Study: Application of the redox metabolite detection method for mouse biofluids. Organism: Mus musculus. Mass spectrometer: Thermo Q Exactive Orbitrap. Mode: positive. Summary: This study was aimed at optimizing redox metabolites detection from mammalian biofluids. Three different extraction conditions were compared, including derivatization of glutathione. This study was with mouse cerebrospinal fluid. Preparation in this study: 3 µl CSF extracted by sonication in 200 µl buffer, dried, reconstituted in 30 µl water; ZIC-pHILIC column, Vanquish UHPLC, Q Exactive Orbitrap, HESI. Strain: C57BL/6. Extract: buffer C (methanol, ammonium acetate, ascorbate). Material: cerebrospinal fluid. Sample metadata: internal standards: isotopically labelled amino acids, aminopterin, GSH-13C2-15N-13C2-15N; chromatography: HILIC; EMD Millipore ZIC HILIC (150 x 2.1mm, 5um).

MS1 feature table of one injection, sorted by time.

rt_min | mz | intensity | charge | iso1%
16.69 | 180.964 | 1.7e4 | - | -
16.69 | 153.066 | 1.6e4 | - | -
16.69 | 219.971 | 1.5e4 | - | -
16.71 | 137.096 | 2.4e4 | - | -
16.71 | 220.199 | 1.7e4 | - | -
16.71 | 152.071 | 1.6e4 | - | -
16.71 | 299.956 | 1.6e4 | - | -
16.71 | 283.225 | 1.6e4 | - | -
16.71 | 297.925 | 1.5e4 | - | -
16.74 | 760.218 | 2.1e4 | - | -
16.74 | 196.126 | 1.6e4 | - | -
16.77 | 221.017 | 4.6e4 | - | -
16.77 | 211.169 | 2.9e4 | - | -
16.77 | 304.936 | 2.2e4 | - | -
16.77 | 179.128 | 1.8e4 | - | -
16.77 | 170.925 | 1.5e4 | - | -
16.77 | 624.234 | 1.2e4 | - | -
16.79 | 217.180 | 2.5e4 | - | -
16.79 | 180.044 | 2.3e4 | - | -
16.79 | 240.096 | 2.2e4 | - | -
16.79 | 832.238 | 1.6e4 | - | -
16.79 | 227.200 | 1.6e4 | - | -
16.79 | 143.081 | 1.5e4 | - | -
16.79 | 201.112 | 1.4e4 | - | -
16.82 | 288.195 | 1.9e4 | - | -
16.82 | 166.097 | 1.8e4 | - | -
16.82 | 171.959 | 1.8e4 | - | -
16.82 | 99.055 | 1.6e4 | - | -
16.82 | 488.358 | 1.5e4 | - | -
16.82 | 107.085 | 1.3e4 | - | -
16.84 | 159.065 | 2.9e4 | - | -
16.84 | 266.914 | 2.0e4 | - | -
16.84 | 269.004 | 2.0e4 | - | -
16.84 | 182.009 | 1.9e4 | - | -
16.84 | 166.046 | 1.7e4 | - | -
16.84 | 204.087 | 1.3e4 | - | -
16.84 | 230.175 | 1.3e4 | - | -
16.84 | 305.251 | 1.3e4 | - | -
16.87 | 375.925 | 2.6e4 | - | -
16.87 | 121.086 | 1.7e4 | - | -
16.87 | 211.952 | 1.6e4 | - | -
16.87 | 116.053 | 1.6e4 | - | -
16.89 | 535.265 | 2.5e4 | - | -
16.89 | 87.044 | 2.3e4 | - | -
16.89 | 193.159 | 1.9e4 | - | -
16.89 | 235.154 | 1.6e4 | - | -
16.89 | 139.087 | 1.6e4 | - | -
16.89 | 372.065 | 1.5e4 | - | -
16.89 | 133.065 | 1.4e4 | - | -
16.89 | 261.121 | 1.3e4 | - | -
16.92 | 195.974 | 2.8e4 | - | -
16.92 | 125.038 | 2.4e4 | - | -
16.92 | 327.077 | 2.0e4 | - | -
16.92 | 137.060 | 1.7e4 | - | -
16.92 | 298.922 | 1.6e4 | - | -
16.92 | 202.107 | 1.4e4 | - | -
16.92 | 123.092 | 1.3e4 | - | -
16.94 | 126.091 | 2.4e4 | - | -
16.94 | 239.128 | 2.2e4 | - | -
16.94 | 218.936 | 1.8e4 | - | -
16.94 | 250.891 | 1.6e4 | - | -
16.94 | 329.955 | 1.3e4 | - | -
16.97 | 155.990 | 2.8e4 | - | -
16.97 | 759.220 | 2.6e4 | - | -
16.97 | 312.899 | 2.0e4 | - | -
16.97 | 403.305 | 1.7e4 | - | -
16.99 | 340.267 | 2.5e4 | - | -
16.99 | 154.086 | 2.3e4 | - | -
16.99 | 335.944 | 2.2e4 | - | -
16.99 | 156.150 | 2.0e4 | - | -
16.99 | 664.461 | 2.0e4 | - | -
16.99 | 380.241 | 1.9e4 | - | -
16.99 | 127.050 | 1.9e4 | - | -
16.99 | 370.981 | 1.8e4 | - | -
16.99 | 238.180 | 1.8e4 | - | -
16.99 | 220.133 | 1.6e4 | - | -
16.99 | 183.168 | 1.6e4 | - | -
16.99 | 148.025 | 1.3e4 | - | -
16.99 | 154.123 | 1.3e4 | - | -
17.02 | 125.038 | 2.1e4 | - | -
17.02 | 116.016 | 1.6e4 | - | -
17.04 | 375.902 | 3.2e4 | - | -
17.04 | 373.945 | 1.7e4 | - | -
17.04 | 145.019 | 1.5e4 | - | -
17.04 | 166.064 | 1.4e4 | - | -
17.04 | 254.175 | 1.4e4 | - | -
17.07 | 178.903 | 1.7e4 | - | -
17.09 | 532.383 | 2.3e4 | - | -
17.09 | 200.201 | 1.9e4 | - | -
17.09 | 180.102 | 1.7e4 | - | -
17.09 | 317.149 | 1.6e4 | - | -
17.09 | 87.092 | 1.5e4 | - | -
17.09 | 342.169 | 1.4e4 | - | -
17.09 | 158.081 | 1.3e4 | - | -
17.09 | 322.909 | 1.2e4 | - | -
17.12 | 413.884 | 3.1e4 | - | -
17.12 | 167.143 | 2.0e4 | - | -
17.12 | 297.925 | 1.8e4 | - | -
17.12 | 212.986 | 1.5e4 | - | -
17.12 | 124.097 | 1.4e4 | - | -
17.17 | 352.937 | 2.3e4 | - | -
17.17 | 181.159 | 2.1e4 | - | -
17.17 | 172.141 | 1.6e4 | - | -
17.17 | 234.134 | 1.5e4 | - | -
17.17 | 137.133 | 1.3e4 | - | -
17.19 | 98.984 | 3.7e4 | - | -
17.19 | 269.004 | 2.6e4 | - | -
17.19 | 125.037 | 1.8e4 | - | -
17.19 | 223.169 | 1.3e4 | - | -
17.19 | 179.143 | 1.2e4 | - | -
17.19 | 832.237 | 1.2e4 | - | -
17.19 | 331.011 | 1.2e4 | - | -
17.22 | 256.933 | 2.2e4 | - | -
17.22 | 227.200 | 1.8e4 | - | -
17.22 | 174.112 | 1.8e4 | - | -
17.22 | 159.157 | 1.5e4 | - | -
17.24 | 136.112 | 1.6e4 | - | -
17.24 | 250.891 | 1.5e4 | - | -
17.24 | 156.077 | 1.5e4 | - | -
17.24 | 297.948 | 1.2e4 | - | -
17.27 | 346.981 | 3.7e4 | - | -
17.27 | 247.226 | 2.3e4 | - | -
17.27 | 221.138 | 2.0e4 | - | -
17.27 | 760.217 | 2.0e4 | - | -
17.27 | 327.077 | 1.9e4 | - | -
17.27 | 217.180 | 1.8e4 | - | -
17.27 | 299.956 | 1.7e4 | - | -
17.27 | 125.060 | 1.6e4 | - | -
17.27 | 400.349 | 1.5e4 | - | -
17.29 | 180.044 | 1.8e4 | - | -
17.29 | 293.174 | 1.5e4 | - | -
17.29 | 211.133 | 1.4e4 | - | -
17.29 | 304.899 | 1.2e4 | - | -
17.32 | 175.119 | 3.2e4 | - | -
17.32 | 185.127 | 2.3e4 | - | -
17.32 | 155.047 | 1.9e4 | - | -
17.32 | 121.086 | 1.7e4 | - | -
17.34 | 193.159 | 1.5e4 | - | -
17.37 | 164.930 | 1.5e4 | - | -
17.37 | 488.357 | 1.5e4 | - | -
17.37 | 173.165 | 1.4e4 | - | -
17.37 | 284.221 | 1.3e4 | - | -
17.37 | 116.053 | 1.3e4 | - | -
17.39 | 375.937 | 6.6e4 | - | -
17.39 | 180.087 | 1.6e4 | - | -
17.39 | 275.942 | 1.6e4 | - | -
17.39 | 143.081 | 1.6e4 | - | -
17.39 | 254.175 | 1.2e4 | - | -
17.42 | 165.087 | 6.8e4 | - | -
17.42 | 335.906 | 2.4e4 | - | -
17.42 | 189.148 | 2.4e4 | - | -
17.42 | 125.038 | 2.2e4 | - | -
17.42 | 143.118 | 1.9e4 | - | -
17.42 | 374.062 | 1.7e4 | - | -
17.42 | 231.159 | 1.6e4 | - | -
17.42 | 338.907 | 1.5e4 | - | -
17.42 | 96.044 | 1.4e4 | - | -
17.44 | 352.971 | 2.1e4 | - | -
17.44 | 150.128 | 2.0e4 | - | -
17.44 | 145.122 | 1.9e4 | - | -
17.44 | 187.096 | 1.8e4 | - | -
17.44 | 116.002 | 1.7e4 | - | -
17.44 | 334.960 | 1.7e4 | - | -
17.44 | 175.131 | 1.6e4 | - | -
17.44 | 149.096 | 1.5e4 | - | -
17.44 | 201.160 | 1.3e4 | - | -
17.47 | 311.944 | 6.2e4 | - | -
17.47 | 376.899 | 2.2e4 | - | -
17.47 | 166.046 | 2.0e4 | - | -
17.47 | 288.195 | 1.9e4 | - | -
17.47 | 223.980 | 1.8e4 | - | -
17.47 | 201.112 | 1.5e4 | - | -
17.49 | 378.900 | 4.9e4 | - | -
17.49 | 352.921 | 4.4e4 | - | -
17.49 | 262.165 | 1.5e4 | - | -
17.49 | 353.934 | 1.4e4 | - | -
17.49 | 329.955 | 1.4e4 | - | -
17.52 | 280.162 | 2.5e4 | - | -
17.52 | 304.936 | 1.6e4 | - | -
17.52 | 166.071 | 1.6e4 | - | -
17.52 | 178.956 | 1.3e4 | - | -
17.52 | 331.011 | 1.2e4 | - | -
17.54 | 139.087 | 1.8e4 | - | -
17.54 | 314.146 | 1.6e4 | - | -
17.54 | 251.164 | 1.5e4 | - | -
17.54 | 261.120 | 1.5e4 | - | -
17.54 | 438.378 | 1.4e4 | - | -
17.54 | 213.148 | 1.4e4 | - | -
17.54 | 124.097 | 1.3e4 | - | -
17.54 | 166.097 | 1.3e4 | - | -
17.57 | 98.984 | 3.3e4 | - | -
17.57 | 140.118 | 1.8e4 | - | -
17.57 | 121.086 | 1.5e4 | - | -
17.57 | 390.867 | 1.4e4 | - | -
17.57 | 322.294 | 1.2e4 | - | -
17.59 | 532.383 | 2.4e4 | - | -
17.59 | 453.902 | 2.2e4 | - | -
17.59 | 212.986 | 1.4e4 | - | -
17.59 | 279.180 | 1.3e4 | - | -
17.59 | 161.100 | 1.2e4 | - | -
17.62 | 163.071 | 2.6e4 | - | -
17.62 | 222.965 | 2.6e4 | - | -
17.62 | 131.162 | 2.5e4 | - | -
17.62 | 221.074 | 1.7e4 | - | -
17.62 | 220.133 | 1.6e4 | - | -
17.62 | 373.945 | 1.3e4 | - | -
17.62 | 118.065 | 1.2e4 | - | -
17.65 | 359.922 | 2.2e4 | - | -
17.65 | 260.997 | 1.9e4 | - | -
17.65 | 141.066 | 1.7e4 | - | -
17.65 | 194.154 | 1.7e4 | - | -
17.65 | 580.321 | 1.6e4 | - | -
17.65 | 129.957 | 1.3e4 | - | -
17.67 | 179.064 | 3.2e4 | - | -
17.67 | 84.044 | 2.1e4 | - | -
17.67 | 144.043 | 1.7e4 | - | -
17.67 | 180.102 | 1.7e4 | - | -
17.67 | 266.914 | 1.6e4 | - | -
17.67 | 305.251 | 1.4e4 | - | -
17.70 | 256.983 | 5.2e4 | - | -
17.70 | 405.299 | 2.2e4 | - | -
17.70 | 200.172 | 2.2e4 | - | -
17.70 | 87.044 | 1.9e4 | - | -
17.70 | 107.085 | 1.6e4 | - | -
17.70 | 109.065 | 1.2e4 | - | -
17.72 | 229.235 | 2.9e4 | - | -
17.72 | 412.850 | 2.8e4 | - | -
17.72 | 125.038 | 1.8e4 | - | -
17.72 | 137.132 | 1.6e4 | - | -
17.72 | 185.940 | 1.5e4 | - | -
17.75 | 380.241 | 1.8e4 | - | -
17.75 | 157.028 | 1.5e4 | - | -
17.75 | 371.100 | 1.5e4 | - | -
17.75 | 259.916 | 1.5e4 | - | -
17.75 | 220.199 | 1.4e4 | - | -
17.77 | 250.994 | 3.1e4 | - | -
17.77 | 254.175 | 2.0e4 | - | -
17.77 | 116.002 | 1.9e4 | - | -
17.77 | 126.066 | 1.6e4 | - | -
17.77 | 200.128 | 1.6e4 | - | -
17.77 | 87.092 | 1.5e4 | - | -
17.77 | 230.175 | 1.5e4 | - | -
17.77 | 227.128 | 1.4e4 | - | -
17.80 | 280.983 | 5.2e4 | - | -
17.80 | 168.123 | 3.4e4 | - | -
17.80 | 91.054 | 1.8e4 | - | -
17.80 | 185.184 | 1.6e4 | - | -
17.80 | 111.080 | 1.6e4 | - | -
17.80 | 172.141 | 1.4e4 | - | -
17.82 | 181.939 | 3.9e4 | - | -
17.82 | 167.143 | 2.1e4 | - | -
17.82 | 370.981 | 1.9e4 | - | -
17.82 | 312.899 | 1.9e4 | - | -
17.82 | 227.200 | 1.8e4 | - | -
17.82 | 200.951 | 1.5e4 | - | -
17.85 | 453.874 | 2.0e4 | - | -
17.85 | 217.180 | 1.7e4 | - | -
17.85 | 535.264 | 1.6e4 | - | -
17.85 | 372.065 | 1.3e4 | - | -
17.87 | 98.984 | 3.4e4 | - | -
17.87 | 129.066 | 2.1e4 | - | -
17.87 | 195.974 | 1.7e4 | - | -
17.87 | 101.071 | 1.7e4 | - | -
17.87 | 293.174 | 1.7e4 | - | -
17.87 | 143.082 | 1.6e4 | - | -
17.87 | 182.009 | 1.5e4 | - | -
17.87 | 255.231 | 1.5e4 | - | -
17.87 | 143.118 | 1.5e4 | - | -
17.87 | 317.149 | 1.3e4 | - | -
17.90 | 284.196 | 6.9e4 | - | -
17.90 | 156.102 | 2.1e4 | - | -
17.90 | 155.070 | 2.1e4 | - | -
17.90 | 180.087 | 1.8e4 | - | -
17.90 | 251.164 | 1.5e4 | - | -
17.90 | 140.118 | 1.5e4 | - | -
17.90 | 175.119 | 1.4e4 | - | -
17.90 | 624.234 | 1.2e4 | - | -
17.90 | 241.216 | 1.2e4 | - | -
17.92 | 191.128 | 2.2e4 | - | -
17.92 | 203.993 | 1.8e4 | - | -
17.92 | 221.074 | 1.8e4 | - | -
17.92 | 129.127 | 1.6e4 | - | -
17.92 | 199.997 | 1.6e4 | - | -
17.92 | 276.940 | 1.4e4 | - | -
17.95 | 262.165 | 1.6e4 | - | -
17.95 | 240.096 | 1.6e4 | - | -
17.97 | 166.046 | 1.7e4 | - | -
17.97 | 144.102 | 1.7e4 | - | -
17.97 | 164.107 | 1.5e4 | - | -
17.97 | 124.112 | 1.4e4 | - | -
17.97 | 139.087 | 1.4e4 | - | -
18.00 | 145.019 | 2.2e4 | - | -
18.00 | 141.066 | 2.0e4 | - | -
18.02 | 438.840 | 3.6e4 | - | -
18.02 | 275.978 | 2.2e4 | - | -
18.02 | 151.075 | 2.2e4 | - | -
18.02 | 177.112 | 2.0e4 | - | -
18.02 | 200.201 | 2.0e4 | - | -
18.02 | 360.864 | 2.0e4 | - | -
18.02 | 390.877 | 1.8e4 | - | -
18.02 | 221.138 | 1.6e4 | - | -
18.02 | 100.039 | 1.5e4 | - | -
18.02 | 154.123 | 1.5e4 | - | -
18.02 | 146.081 | 1.3e4 | - | -
18.05 | 334.960 | 1.9e4 | - | -
18.05 | 174.112 | 1.8e4 | - | -
18.05 | 116.053 | 1.6e4 | - | -
18.05 | 118.065 | 1.4e4 | - | -
18.07 | 174.001 | 7.6e4 | - | -
18.07 | 337.940 | 2.6e4 | - | -
18.07 | 277.957 | 2.4e4 | - | -
18.07 | 195.138 | 2.1e4 | - | -
18.07 | 185.184 | 1.7e4 | - | -
18.07 | 114.111 | 1.4e4 | - | -
18.07 | 153.066 | 1.4e4 | - | -
18.07 | 284.294 | 1.4e4 | - | -
18.10 | 170.925 | 2.5e4 | - | -
18.10 | 298.959 | 1.7e4 | - | -
18.12 | 112.039 | 2.4e4 | - | -
18.12 | 576.409 | 1.8e4 | - | -
18.12 | 142.948 | 1.7e4 | - | -
18.12 | 457.157 | 1.7e4 | - | -
18.12 | 201.123 | 1.5e4 | - | -
18.12 | 173.017 | 1.4e4 | - | -
18.12 | 198.962 | 1.4e4 | - | -
18.12 | 223.169 | 1.2e4 | - | -
18.12 | 180.102 | 1.2e4 | - | -
18.15 | 251.978 | 3.4e4 | - | -
18.15 | 182.009 | 1.8e4 | - | -
18.15 | 149.096 | 1.7e4 | - | -
18.15 | 254.994 | 1.7e4 | - | -
18.15 | 229.143 | 1.3e4 | - | -
18.17 | 179.990 | 3.0e4 | - | -
18.17 | 278.268 | 2.0e4 | - | -
18.17 | 165.091 | 1.9e4 | - | -
18.17 | 167.143 | 1.6e4 | - | -
18.17 | 155.154 | 1.5e4 | - | -
18.17 | 211.952 | 1.4e4 | - | -
18.17 | 471.883 | 1.4e4 | - | -
18.22 | 453.874 | 1.8e4 | - | -
18.22 | 620.434 | 1.7e4 | - | -
18.22 | 293.174 | 1.6e4 | - | -
18.22 | 199.000 | 1.5e4 | - | -
18.22 | 250.086 | 1.4e4 | - | -
18.22 | 230.175 | 1.3e4 | - | -
18.22 | 165.127 | 1.2e4 | - | -
18.25 | 119.040 | 6.7e4 | - | -
18.25 | 334.872 | 4.2e4 | - | -
18.25 | 452.880 | 3.8e4 | - | -
18.25 | 120.089 | 2.3e4 | - | -
18.25 | 261.121 | 1.8e4 | - | -
18.25 | 312.899 | 1.7e4 | - | -
18.25 | 164.930 | 1.5e4 | - | -
18.25 | 550.217 | 1.5e4 | - | -
18.25 | 199.980 | 1.4e4 | - | -
18.25 | 304.936 | 1.3e4 | - | -
18.25 | 151.087 | 1.2e4 | - | -
18.27 | 195.983 | 2.7e4 | - | -
18.27 | 180.003 | 2.0e4 | - | -
18.27 | 195.138 | 1.7e4 | - | -
18.27 | 247.226 | 1.6e4 | - | -
18.27 | 221.138 | 1.4e4 | - | -
18.30 | 125.038 | 2.3e4 | - | -
18.30 | 200.128 | 1.3e4 | - | -
18.30 | 235.154 | 1.3e4 | - | -
18.32 | 405.299 | 2.1e4 | - | -
18.32 | 181.159 | 1.9e4 | - | -
18.32 | 222.965 | 1.7e4 | - | -
18.32 | 686.200 | 1.6e4 | - | -
18.32 | 266.914 | 1.5e4 | - | -
18.32 | 140.107 | 1.4e4 | - | -
18.35 | 98.984 | 3.3e4 | - | -
18.35 | 87.092 | 1.5e4 | - | -
18.35 | 179.091 | 1.5e4 | - | -
18.35 | 392.287 | 1.4e4 | - | -
18.35 | 164.107 | 1.2e4 | - | -
18.37 | 284.222 | 1.3e4 | - | -
18.40 | 237.169 | 2.2e4 | - | -
18.40 | 137.060 | 1.5e4 | - | -
18.40 | 166.086 | 1.5e4 | - | -
18.40 | 124.097 | 1.5e4 | - | -
18.40 | 117.102 | 1.5e4 | - | -
18.40 | 312.890 | 1.3e4 | - | -
18.42 | 126.055 | 4.0e4 | - | -
18.42 | 418.892 | 3.3e4 | - | -
18.42 | 142.086 | 2.8e4 | - | -
18.42 | 150.128 | 1.6e4 | - | -
18.42 | 314.146 | 1.5e4 | - | -
18.45 | 203.183 | 3.6e4 | - | -
18.45 | 138.091 | 2.9e4 | - | -
18.45 | 166.107 | 2.2e4 | - | -
18.45 | 416.871 | 2.0e4 | - | -
18.45 | 407.269 | 2.0e4 | - | -
18.45 | 211.200 | 1.9e4 | - | -
18.45 | 299.956 | 1.7e4 | - | -
18.45 | 244.190 | 1.7e4 | - | -
18.45 | 179.128 | 1.5e4 | - | -
18.45 | 538.839 | 1.3e4 | - | -
18.47 | 165.087 | 6.0e4 | - | -
18.47 | 150.112 | 5.3e4 | - | -
